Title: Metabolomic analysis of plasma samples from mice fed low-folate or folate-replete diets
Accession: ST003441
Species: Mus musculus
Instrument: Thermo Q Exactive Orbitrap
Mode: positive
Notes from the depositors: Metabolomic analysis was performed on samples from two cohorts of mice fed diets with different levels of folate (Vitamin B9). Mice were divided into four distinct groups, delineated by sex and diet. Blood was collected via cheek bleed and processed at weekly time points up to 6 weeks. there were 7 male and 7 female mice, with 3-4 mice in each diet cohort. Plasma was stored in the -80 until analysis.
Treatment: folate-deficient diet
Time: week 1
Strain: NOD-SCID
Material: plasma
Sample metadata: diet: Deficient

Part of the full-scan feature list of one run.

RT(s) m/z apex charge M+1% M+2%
322 906.600 1.1e5 - - -
322 227.139 1.0e5 - - -
322 934.460 8.9e4 - - -
322 823.407 8.7e4 - - -
322 137.096 8.6e4 - - -
322 860.544 8.3e4 - - -
322 462.146 8.1e4 - - -
322 250.988 8.0e4 - - -
322 73.076 7.8e4 - - -
322 251.000 7.3e4 - - -
323 455.188 7.6e5 1 25 -
323 228.098 6.5e5 - - -
323 91.971 5.2e5 - - -
323 840.398 3.4e5 3 93 -
323 313.176 3.3e5 - - -
323 843.069 2.7e5 3 95 -
323 92.083 2.4e5 - - -
323 302.171 2.0e5 - - -
323 445.165 1.6e5 - - -
323 250.080 1.6e5 - - -
323 160.097 1.0e5 - - -
323 795.607 7.2e4 - - -
324 842.401 3.5e5 - - -
324 439.185 2.6e5 - - -
324 235.080 2.5e5 - - -
324 173.117 1.2e5 - - -
324 228.232 1.1e5 - - -
324 121.028 8.0e4 - - -
324 548.810 7.8e4 - - -
325 573.314 3.0e5 1 34 -
325 148.097 2.5e5 - - -
325 200.128 1.7e5 - - -
325 836.544 1.6e5 - - -
325 237.123 1.4e5 - - -
325 208.108 1.0e5 - - -
325 115.075 7.6e4 - - -
325 175.123 7.2e4 - - -
325 794.565 7.1e4 - - -
326 139.119 6.5e5 - - -
326 121.966 4.0e5 - - -
326 145.986 3.7e5 - - -
326 178.086 8.7e4 - - -
326 393.290 8.2e4 - - -
326 113.048 8.0e4 - - -
328 244.111 1.9e5 - - -
330 92.110 9.8e5 - - -
330 102.066 5.3e5 - - -
330 256.097 1.0e5 - - -
331 182.027 2.7e5 - - -
332 324.845 5.8e5 - - -
332 405.199 1.3e5 - - -
333 322.847 4.1e5 - - -
333 431.306 3.4e5 - - -
333 186.185 1.5e5 - - -
333 258.108 9.1e4 - - -
335 85.076 2.7e5 - - -
336 130.159 5.4e5 - - -
336 415.776 7.8e4 - - -
337 215.035 1.6e5 - - -
337 413.778 1.2e5 - - -
337 86.093 1.2e5 - - -
337 411.780 7.8e4 - - -
338 326.844 2.8e5 - - -
338 90.177 9.8e4 - - -
338 316.137 7.3e4 - - -
339 521.329 1.2e5 - - -
340 121.072 5.2e5 - - -
340 132.094 1.4e5 - - -
340 237.048 1.2e5 - - -
340 94.065 1.0e5 - - -
342 209.092 8.2e5 1 12 -
342 132.143 2.1e5 - - -
342 132.064 1.9e5 - - -
342 221.035 1.8e5 - - -
342 146.060 1.2e5 - - -
342 86.076 1.2e5 - - -
342 92.732 9.9e4 - - -
342 223.033 8.2e4 - - -
342 251.047 8.0e4 - - -
342 120.056 7.5e4 - - -
343 514.312 5.8e5 1 31 -
343 132.097 4.7e5 - - -
343 90.066 2.7e5 - - -
343 235.050 2.4e5 - - -
343 146.118 1.5e5 - - -
343 231.074 1.0e5 - - -
343 131.162 8.5e4 - - -
344 138.116 7.7e5 - - -
344 192.066 4.7e5 - - -
344 676.207 2.2e5 - - -
344 136.076 1.9e5 - - -
344 98.984 7.7e4 - - -
345 173.129 3.5e5 - - -
345 370.233 2.8e5 - - -
345 139.125 1.3e5 - - -
345 140.125 9.5e4 - - -
345 422.184 8.3e4 - - -
345 766.572 7.3e4 - - -
346 205.121 2.7e5 - - -
346 87.175 2.1e5 - - -
346 746.603 1.5e5 - - -
346 139.114 1.3e5 - - -
346 164.092 1.0e5 - - -
346 139.076 1.0e5 - - -
346 141.123 9.5e4 - - -
347 91.107 3.0e5 - - -
347 132.062 2.6e5 - - -
347 860.754 2.3e5 - - -
347 394.189 1.5e5 - - -
347 172.153 1.3e5 - - -
347 226.119 1.2e5 - - -
347 180.146 1.1e5 - - -
347 303.071 9.5e4 - - -
347 87.286 9.3e4 - - -
347 731.605 8.8e4 - - -
347 132.111 8.8e4 - - -
348 116.107 3.0e5 - - -
348 841.066 1.9e5 - - -
348 92.676 1.5e5 - - -
348 89.729 1.5e5 - - -
348 187.058 1.4e5 - - -
348 96.864 1.3e5 - - -
348 96.827 1.0e5 - - -
348 362.138 9.8e4 - - -
348 96.863 9.2e4 - - -
348 210.113 7.8e4 - - -
348 74.068 7.5e4 - - -
350 205.120 8.4e5 - - -
350 90.177 1.9e5 - - -
350 677.210 1.2e5 - - -
350 129.066 1.2e5 - - -
350 86.118 1.2e5 - - -
350 154.159 1.1e5 - - -
350 96.901 1.0e5 - - -
350 211.169 8.1e4 - - -
351 204.048 9.7e5 - - -
351 84.508 3.9e5 - - -
351 221.092 1.8e5 - - -
351 84.620 1.7e5 - - -
351 866.767 1.5e5 - - -
351 229.118 1.5e5 - - -
351 804.069 1.4e5 - - -
351 829.555 1.1e5 - - -
352 164.071 3.1e5 - - -
352 151.144 2.6e5 - - -
352 92.639 1.9e5 - - -
352 875.121 1.6e5 - - -
352 99.055 1.3e5 - - -
352 156.138 1.3e5 - - -
352 234.918 1.3e5 - - -
352 434.334 1.2e5 - - -
352 89.842 1.2e5 - - -
352 192.888 1.1e5 - - -
352 259.104 9.2e4 - - -
352 788.664 8.9e4 - - -
353 369.351 7.6e5 - - -
353 204.142 3.4e5 - - -
353 843.070 3.0e5 - - -
353 842.402 2.8e5 - - -
353 92.083 2.0e5 - - -
353 92.732 1.2e5 - - -
353 167.101 9.9e4 - - -
353 84.507 9.1e4 - - -
353 92.822 7.9e4 - - -
354 100.112 3.2e5 - - -
354 155.107 2.9e5 - - -
354 204.099 1.7e5 - - -
354 841.401 1.7e5 - - -
354 109.076 1.2e5 - - -
354 131.962 1.2e5 - - -
355 383.217 7.1e5 - - -
355 204.092 3.9e5 - - -
355 208.191 1.3e5 - - -
355 888.569 1.2e5 - - -
357 829.418 8.1e5 - - -
357 239.139 8.1e5 - - -
357 204.107 6.3e5 - - -
357 129.105 4.4e5 - - -
357 160.133 4.3e5 - - -
357 420.319 3.2e5 - - -
357 840.733 3.2e5 - - -
357 204.088 2.9e5 - - -
357 228.098 1.6e5 - - -
357 92.676 1.4e5 - - -
358 91.971 3.9e5 - - -
358 102.091 3.7e5 - - -
358 365.207 3.6e5 - - -
358 87.175 2.5e5 - - -
358 836.544 1.8e5 - - -
358 92.602 1.6e5 - - -
358 447.347 1.4e5 - - -
358 199.170 1.1e5 - - -
358 174.112 9.6e4 - - -
358 92.120 8.8e4 - - -
358 162.112 8.6e4 - - -
358 766.572 8.4e4 - - -
359 103.955 5.6e5 - - -
359 621.314 3.5e5 - - -
359 100.112 3.1e5 - - -
359 92.639 1.8e5 - - -
359 85.027 1.7e5 - - -
359 136.063 1.5e5 - - -
359 843.404 1.5e5 - - -
359 125.107 1.5e5 - - -
359 804.737 1.3e5 - - -
359 194.886 1.3e5 - - -
360 186.112 5.4e5 - - -
360 842.735 3.5e5 - - -
360 87.510 2.6e5 - - -
360 87.287 1.5e5 - - -
360 549.311 1.4e5 - - -
360 420.332 1.3e5 - - -
360 74.068 1.2e5 - - -
360 744.588 1.1e5 - - -
361 276.196 4.3e5 - - -
361 840.398 2.3e5 - - -
361 212.897 1.4e5 - - -
361 190.107 1.3e5 - - -
361 744.553 1.2e5 - - -
361 92.822 1.1e5 - - -
362 116.071 6.8e5 - - -
362 194.085 5.5e5 - - -
362 84.508 3.9e5 - - -
362 167.082 3.8e5 - - -
362 84.044 3.6e5 - - -
362 204.102 2.5e5 - - -
362 172.153 2.1e5 - - -
362 804.403 2.0e5 - - -
362 92.639 1.9e5 - - -
362 173.173 1.7e5 - - -
362 92.732 1.5e5 - - -
362 384.221 1.5e5 - - -
362 175.090 1.4e5 - - -
362 236.073 1.4e5 - - -
364 204.140 3.5e5 - - -
364 89.618 3.1e5 - - -
364 137.027 1.9e5 - - -
364 128.071 1.5e5 - - -
364 204.072 1.4e5 - - -
364 237.196 1.3e5 - - -
365 202.180 1.1e6 1 12 -
365 168.090 9.3e5 - - -
365 874.119 8.7e5 - - -
365 90.066 4.1e5 - - -
365 248.170 3.1e5 - - -
365 142.086 2.9e5 - - -
365 705.581 2.6e5 - - -
365 87.062 2.4e5 - - -
365 421.200 1.5e5 - - -
365 127.073 1.4e5 - - -
365 657.203 1.1e5 - - -
366 132.095 7.5e5 - - -
366 874.453 5.4e5 - - -
366 193.155 3.3e5 - - -
366 126.066 3.0e5 - - -
366 156.077 2.9e5 - - -
366 271.140 2.0e5 - - -
366 820.583 1.7e5 - - -
366 92.676 1.6e5 - - -
366 87.093 1.5e5 - - -
366 106.086 1.5e5 - - -
367 168.077 7.7e5 - - -
367 118.080 6.2e5 - - -
367 118.119 4.9e5 - - -
367 132.107 4.4e5 - - -
367 321.202 4.1e5 - - -
367 158.118 2.8e5 - - -
367 235.050 2.5e5 - - -
367 139.050 2.1e5 - - -
367 176.066 2.1e5 - - -
367 785.647 1.7e5 - - -
367 731.604 1.4e5 - - -
367 326.087 1.3e5 - - -
367 96.901 1.0e5 - - -
368 502.158 4.1e5 - - -
368 874.786 3.9e5 - - -
368 118.078 3.3e5 - - -
368 830.566 3.3e5 - - -
368 186.124 3.1e5 - - -
368 91.107 2.8e5 - - -
368 118.099 2.5e5 - - -
368 185.165 2.5e5 - - -
368 90.177 2.1e5 - - -
368 838.627 1.9e5 - - -
368 184.108 1.9e5 - - -
368 132.143 1.5e5 - - -
368 182.190 1.2e5 - - -
368 797.585 1.2e5 - - -
369 118.051 7.7e5 - - -
369 138.116 7.6e5 - - -
369 177.088 4.4e5 - - -
369 74.087 2.6e5 - - -
369 138.122 1.8e5 - - -
369 258.108 1.4e5 - - -
371 118.092 9.9e5 - - -
371 84.508 4.3e5 - - -
371 137.040 3.2e5 - - -
371 105.954 3.0e5 - - -
371 520.340 2.9e5 - - -
371 702.561 2.5e5 - - -
371 754.286 2.1e5 - - -
371 84.081 1.6e5 - - -
371 134.109 1.4e5 - - -
371 208.191 1.4e5 - - -
372 130.086 1.1e6 - - -
372 138.043 8.6e5 - - -
372 829.751 4.1e5 - - -
372 212.106 3.9e5 - - -
372 159.028 3.5e5 - - -
372 134.106 3.0e5 - - -
372 796.583 2.7e5 - - -
372 537.169 2.3e5 - - -
372 887.561 2.3e5 - - -
372 548.810 2.2e5 - - -
372 80.049 2.1e5 - - -
372 92.732 1.7e5 - - -
373 199.181 3.9e5 - - -
373 873.116 3.1e5 - - -
373 221.035 3.1e5 - - -
373 370.355 3.0e5 - - -
373 812.669 1.8e5 - - -
373 89.729 1.7e5 - - -
373 233.113 1.6e5 - - -
373 115.075 1.3e5 - - -
373 218.139 1.1e5 - - -
374 747.271 6.7e5 1 51 -
374 621.063 3.4e5 2 87 -
374 288.192 2.1e5 - - -
374 92.044 1.6e5 - - -
375 134.081 4.6e5 - - -
375 118.093 4.4e5 - - -
375 332.096 3.5e5 - - -
375 773.587 2.7e5 1 71 -
375 733.255 1.9e5 - - -
375 140.069 1.7e5 - - -
375 190.098 1.0e5 - - -
376 212.084 4.6e5 - - -
376 118.096 3.3e5 - - -
376 735.572 3.0e5 - - -
376 236.169 2.8e5 - - -
376 245.150 2.5e5 - - -
376 798.057 1.5e5 - - -
378 525.375 3.1e5 - - -
378 151.056 2.8e5 - - -
378 877.431 2.5e5 - - -
378 148.060 2.3e5 - - -
378 178.123 2.2e5 - - -
378 829.553 2.0e5 - - -
378 89.842 1.6e5 - - -
378 422.184 1.6e5 - - -
379 168.069 7.1e5 - - -
379 84.508 4.8e5 - - -
379 291.155 3.0e5 - - -
379 329.005 2.8e5 - - -
379 212.178 2.2e5 - - -
379 110.071 2.0e5 - - -
379 119.035 2.0e5 - - -
379 842.736 1.9e5 - - -
379 213.113 1.1e5 - - -
379 532.269 1.1e5 - - -
380 732.553 5.0e5 1 49 -
380 895.778 4.8e5 - - -
380 212.105 4.7e5 - - -
380 152.082 1.8e5 - - -
380 227.103 1.0e5 - - -
380 128.071 1.0e5 - - -
380 92.844 9.8e4 - - -
381 811.666 2.8e5 - - -
381 259.020 1.3e5 - - -
381 131.053 1.2e5 - - -
381 92.639 1.1e5 - - -
382 757.555 3.9e5 - - -
382 877.768 3.1e5 - - -
382 87.063 2.4e5 - - -
382 188.138 2.3e5 - - -
382 857.584 1.2e5 - - -
383 896.112 7.0e5 3 83 -
383 140.044 6.6e5 - - -
383 765.226 5.2e5 1 43 -
383 188.002 4.3e5 - - -
383 106.049 3.6e5 - - -
383 267.134 3.1e5 - - -
383 171.063 2.8e5 - - -
383 87.175 2.8e5 - - -
383 212.015 2.2e5 - - -
383 147.984 2.1e5 - - -
383 205.019 1.9e5 - - -
383 124.059 1.8e5 - - -
383 156.021 1.3e5 - - -
383 244.056 1.2e5 - - -
383 772.242 1.2e5 - - -
383 157.079 1.1e5 - - -
385 188.062 9.0e5 - - -
385 188.079 6.7e5 - - -
385 249.061 6.6e5 - - -
385 142.065 4.6e5 - - -
385 87.026 3.5e5 - - -
385 205.106 3.3e5 - - -
385 157.072 3.3e5 - - -
385 134.031 2.7e5 - - -
